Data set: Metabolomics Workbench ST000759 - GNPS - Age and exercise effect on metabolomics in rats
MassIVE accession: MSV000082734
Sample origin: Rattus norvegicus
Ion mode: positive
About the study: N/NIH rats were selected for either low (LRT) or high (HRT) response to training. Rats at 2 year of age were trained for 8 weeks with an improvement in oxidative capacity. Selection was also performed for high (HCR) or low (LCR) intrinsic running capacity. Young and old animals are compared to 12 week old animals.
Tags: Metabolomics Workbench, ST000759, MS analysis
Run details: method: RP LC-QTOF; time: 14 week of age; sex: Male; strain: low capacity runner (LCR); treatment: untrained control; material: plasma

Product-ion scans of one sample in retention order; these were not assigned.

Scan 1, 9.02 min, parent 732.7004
88.114:11 89.063:1 102.127:1 120.995:3 133.085:2 177.107:1 184.073:9 193.018:2 211.028:2 265.163:1 369.353:1 370.346:2 373.277:4 445.296:2 463.302:3 547.332:5 630.539:2 646.658:4 674.623:2 674.657:1 686.639:4 697.609:1 714.632:1 715.507:1 715.547:2 715.589:15 715.704:1 732.697:100

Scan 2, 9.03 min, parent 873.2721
59.063:5 124.998:1 184.071:5 785.585:1 786.589:2 786.617:2 790.295:1 855.687:1 873.262:100

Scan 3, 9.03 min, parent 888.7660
261.220:2 571.466:3 573.487:9 575.500:13 589.478:5 591.493:5 597.484:13 599.500:4 601.517:5 835.710:4 853.723:100 871.737:3 888.758:58

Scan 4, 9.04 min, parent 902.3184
59.063:4 88.112:25 184.072:6 575.504:11 575.534:3 576.501:4 577.489:9 587.495:2 589.455:3 599.509:2 601.508:11 603.439:1 603.472:3 605.485:7 629.477:2 771.603:4 815.641:6 842.493:1 843.610:12 853.710:4 867.686:4 867.727:16 885.339:2 885.715:16 902.309:100

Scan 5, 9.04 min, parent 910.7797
184.073:3 261.219:3 277.216:6 279.233:3 337.271:4 549.484:5 555.442:5 575.500:14 577.513:4 589.477:8 591.493:15 593.512:3 595.469:17 597.484:35 599.498:60 601.514:21 611.464:22 613.479:100 615.493:33 619.470:3 623.498:4 625.520:2 637.483:8 639.506:2 769.601:3 835.685:4 857.694:3 875.707:60 893.719:95

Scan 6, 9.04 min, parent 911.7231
550.496:1 575.499:1 576.504:1 589.477:1 590.483:1 591.494:1 592.502:1 594.511:1 595.473:1 596.471:1 597.491:2 598.490:3 599.498:2 600.503:6 601.515:1 602.519:2 611.466:1 612.462:3 613.482:4 614.481:9 615.491:1 616.495:3 629.479:1 638.486:1 794.630:1 810.600:1 836.680:1 876.708:11 876.769:1 894.721:15 908.804:1 911.736:100

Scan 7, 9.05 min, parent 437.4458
57.073:6 88.113:100 102.130:10 149.024:47 150.027:22 167.034:11 168.037:6 210.186:5 256.963:5 279.164:4 280.159:9 312.182:6 350.220:6 350.346:29 368.218:5 377.057:7 377.212:13 379.303:7 392.289:65 437.448:71

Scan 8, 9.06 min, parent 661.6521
346.335:6 360.351:6 626.615:100 661.652:16

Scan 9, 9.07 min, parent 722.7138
59.064:9 264.267:1 369.357:1 423.353:1 425.363:7 449.364:5 451.377:1 463.377:1 477.399:1 547.471:1 561.487:1 575.505:6 581.535:1 607.557:1 628.629:1 646.652:2 687.622:1 704.679:1 704.705:1 705.486:2 722.713:100

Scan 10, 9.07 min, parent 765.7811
88.114:2 102.129:40 103.133:2 184.073:2 264.272:3 265.276:2 411.317:2 446.360:2 576.507:1 579.523:1 579.552:1 580.539:11 646.654:8 647.653:5 648.658:14 664.659:4 665.679:2 666.671:6 680.619:18 765.778:100

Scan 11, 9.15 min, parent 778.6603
88.113:2 193.017:2 221.048:17 237.041:3 461.292:6 473.328:24 489.319:3 491.344:4 696.576:2 696.596:4 701.575:2 713.574:3 718.586:2 725.615:9 731.573:2 743.621:77 761.629:9 778.656:100

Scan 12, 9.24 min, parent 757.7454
83.087:2 100.113:30 337.239:7 338.246:5 398.298:1 696.589:2 697.585:21 757.743:100

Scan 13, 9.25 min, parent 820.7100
98.098:5 102.127:3 184.074:5 221.047:2 338.239:3 341.245:3 429.234:8 430.240:8 439.347:3 453.356:7 467.373:18 473.338:4 481.394:2 495.412:2 547.447:2 551.501:7 564.464:3 565.524:5 577.518:2 635.371:3 680.614:17 697.567:2 697.597:3 700.558:2 700.577:4 743.598:4 743.631:7 759.588:6 760.589:55 761.643:2 762.602:2 785.655:10 802.768:2 803.669:3 803.695:2 820.701:100

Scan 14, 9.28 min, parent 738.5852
59.064:1 80.948:3 88.113:1 102.129:2 348.319:1 369.353:1 432.296:1 433.283:1 438.358:1 439.375:2 440.379:3 441.385:2 463.370:1 464.382:2 465.380:1 465.404:1 493.426:1 549.494:1 550.503:1 551.493:1 551.504:1 576.511:2 577.512:2 580.537:1 661.677:2 680.616:19 685.561:1 703.576:7 720.633:1 721.469:1 721.585:2 738.578:100

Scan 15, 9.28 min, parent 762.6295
184.074:35 263.233:3 343.257:2 463.378:53 465.394:97 467.408:6 489.394:8 491.409:55 493.426:4 517.428:5 519.438:2 545.461:4 547.470:5 573.486:55 575.506:6 601.517:55 680.621:100 702.603:5 745.631:18

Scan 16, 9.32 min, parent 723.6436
59.063:6 88.114:12 102.128:3 264.267:1 337.272:3 338.277:2 339.292:3 340.294:3 423.386:2 424.383:4 425.400:2 426.403:2 495.260:2 551.330:3 580.542:1 607.395:5 608.571:4 636.657:2 636.679:3 660.662:4 660.690:2 661.885:1 663.451:18 663.533:1 663.567:3 664.494:2 678.678:3 687.690:2 688.630:31 705.692:2 705.722:1 706.476:1 706.503:4 706.615:3 706.653:2 723.640:100

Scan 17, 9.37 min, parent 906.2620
207.031:1 221.084:3 266.998:1 281.050:4 295.102:1 341.018:4 355.070:11 400.984:1 415.040:1 429.089:16 503.106:1 577.128:1 651.142:1 889.232:1 906.259:100

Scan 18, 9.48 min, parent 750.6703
88.113:46 445.292:2 451.384:8 453.401:5 465.392:2 477.397:8 493.431:3 549.486:2 549.504:2 563.497:5 577.512:7 577.539:2 715.587:5 715.611:2 715.660:4 750.666:100

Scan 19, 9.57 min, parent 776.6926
88.112:23 184.074:7 264.268:18 477.401:5 479.406:9 489.396:4 491.404:2 502.493:22 503.407:10 505.430:4 509.458:4 517.444:3 519.440:3 520.509:4 521.450:6 549.485:7 561.490:5 575.504:20 577.508:2 589.521:7 591.357:11 603.536:6 758.736:100 759.527:3 759.638:6 759.807:2

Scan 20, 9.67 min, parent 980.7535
291.232:8 347.256:2 621.485:2 635.498:2 647.498:3 655.493:11 895.728:8 898.706:6 922.701:3 963.726:100 980.762:83

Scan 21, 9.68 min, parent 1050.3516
88.112:18 100.115:1 102.129:2 184.070:4 603.552:1 821.655:1 822.665:3 907.630:3 921.686:3 937.523:3 937.566:3 965.674:5 965.688:3 965.791:2 972.568:1 985.550:8 990.659:10 997.639:2 1006.589:2 1015.574:4 1031.987:1 1050.356:100

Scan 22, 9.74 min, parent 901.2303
88.114:1 184.071:1 253.313:3 254.318:2 577.516:1 595.752:5 596.774:20 597.780:13 598.766:1 598.792:1 611.869:3 612.846:1 612.883:19 613.896:7 616.489:1 871.679:8 898.352:1 901.224:100

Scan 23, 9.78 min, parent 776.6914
88.113:23 102.128:1 132.143:1 177.110:1 184.074:2 186.081:1 467.409:1 591.337:2 591.357:8 691.613:1 716.448:2 723.718:1 758.538:3 759.743:1 776.688:100

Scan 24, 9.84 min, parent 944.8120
201.164:2 263.237:2 293.227:3 311.237:6 313.259:4 337.274:7 597.488:34 598.492:8 599.502:100 601.520:3 617.514:6 621.487:6 623.504:19 624.507:9 625.515:30 629.550:2 631.563:4 645.486:6 645.541:3 647.502:58 649.519:24 651.537:6 671.497:3 909.734:5 927.742:55 941.755:3

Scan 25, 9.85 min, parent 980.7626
102.128:2 291.230:1 311.231:1 325.274:1 635.500:21 655.494:2 695.501:2 898.688:2 898.752:1 945.789:1 963.727:17 980.768:100

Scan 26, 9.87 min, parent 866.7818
184.076:2 263.239:1 264.271:1 313.276:5 339.287:1 451.379:3 467.377:3 521.452:8 547.469:7 549.497:4 551.503:32 562.559:6 565.485:7 565.522:3 567.486:2 571.476:2 575.500:14 577.517:14 579.539:7 580.526:1 593.451:2 593.512:25 595.480:3 599.501:2 605.551:2 621.488:3 623.492:2 789.537:2 806.611:3 808.552:3 808.604:2 831.678:2 831.749:2 849.693:5 849.741:7 866.773:100

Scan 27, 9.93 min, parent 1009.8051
59.064:10 375.228:4 599.495:3 621.503:3 635.466:3 636.516:6 668.473:3 671.491:3 851.662:6 851.697:20 851.733:3 908.736:4 924.676:14 924.710:50 926.726:3 927.669:6 927.718:43 949.713:100 951.725:80 965.654:4 965.700:11 965.740:5 992.728:3 992.755:14 992.828:10

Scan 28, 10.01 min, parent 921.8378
201.164:5 263.237:3 267.211:6 268.214:3 285.221:8 286.225:4 287.237:3 293.225:3 311.237:6 312.241:3 313.271:4 337.274:11 338.277:6 339.290:8 340.293:5 573.486:9 574.489:14 575.502:57 576.505:82 599.502:20 600.505:37 601.517:62 602.520:100 621.486:20 622.490:39 623.502:27 624.505:53 625.517:5 626.520:10 647.502:13 648.505:31 649.516:4 650.521:10 886.733:8 904.743:85 918.827:6

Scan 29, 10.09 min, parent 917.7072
88.113:21 89.117:2 102.127:1 601.515:1 900.756:1 917.695:100

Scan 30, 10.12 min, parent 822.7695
263.237:2 264.241:3 520.443:2 521.452:7 522.459:13 523.468:37 524.476:74 525.478:79 547.470:25 548.475:84 549.479:100 550.490:37 551.494:35 552.510:2 553.507:3 575.503:19 576.506:69 577.510:94 578.523:4 579.523:5 604.536:2 605.542:4 805.717:7 820.119:3

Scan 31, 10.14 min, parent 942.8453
88.114:30 925.774:2 939.829:1 942.842:100

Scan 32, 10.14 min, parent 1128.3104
184.071:1 207.036:1 221.084:2 267.000:1 281.050:4 295.101:1 341.024:2 355.069:10 369.123:1 400.975:1 429.090:12 489.055:1 503.108:4 577.135:1 651.128:1 927.752:1 943.709:1 1095.274:1 1111.274:5 1128.311:100

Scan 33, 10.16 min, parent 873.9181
245.227:3 261.221:3 263.238:8 264.241:5 313.274:3 319.264:2 337.274:3 339.290:2 573.486:47 574.489:65 575.500:75 576.503:100 577.519:12 578.519:14 599.501:51 600.504:77 601.517:43 602.519:66 604.536:3 838.734:12 856.743:88 870.983:6

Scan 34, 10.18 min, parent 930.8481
60.083:1 74.098:1 88.114:2 100.114:1 102.129:28 927.743:2 930.839:100

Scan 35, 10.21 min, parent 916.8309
88.114:13 100.113:1 264.271:1 605.546:2 612.603:1 899.763:1 916.824:100

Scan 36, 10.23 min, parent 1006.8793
88.113:1 100.113:1 102.129:20 1006.875:100

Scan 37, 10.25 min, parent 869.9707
88.114:35 89.116:9 184.071:12 561.484:99 563.500:100 573.483:34 575.502:66 580.531:11 587.503:90 589.501:6 589.521:28 599.508:8 601.518:98 782.573:51 843.700:3 843.732:26 851.742:10 860.746:3

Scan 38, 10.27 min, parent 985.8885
88.114:1 102.129:15 103.131:3 143.116:2 640.536:2 827.687:2 903.739:68 925.706:2 927.738:53 953.793:2 985.884:100

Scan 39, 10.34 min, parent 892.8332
88.113:23 575.498:1 576.500:1 577.514:2 827.664:1 832.737:1 857.709:1 875.744:1 889.952:1 892.824:100

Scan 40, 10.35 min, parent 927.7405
296.245:3 313.254:8 314.258:8 315.267:5 339.292:3 340.293:4 576.508:5 577.515:20 578.522:45 579.525:60 580.527:40 600.508:3 602.522:4 603.527:6 604.534:9 605.541:13 606.542:9 625.519:5 626.522:22 627.525:42 628.528:42 629.545:8 630.543:11 651.531:4 652.535:19 653.541:55 654.543:46 892.770:7 909.784:5 910.783:100 924.840:5
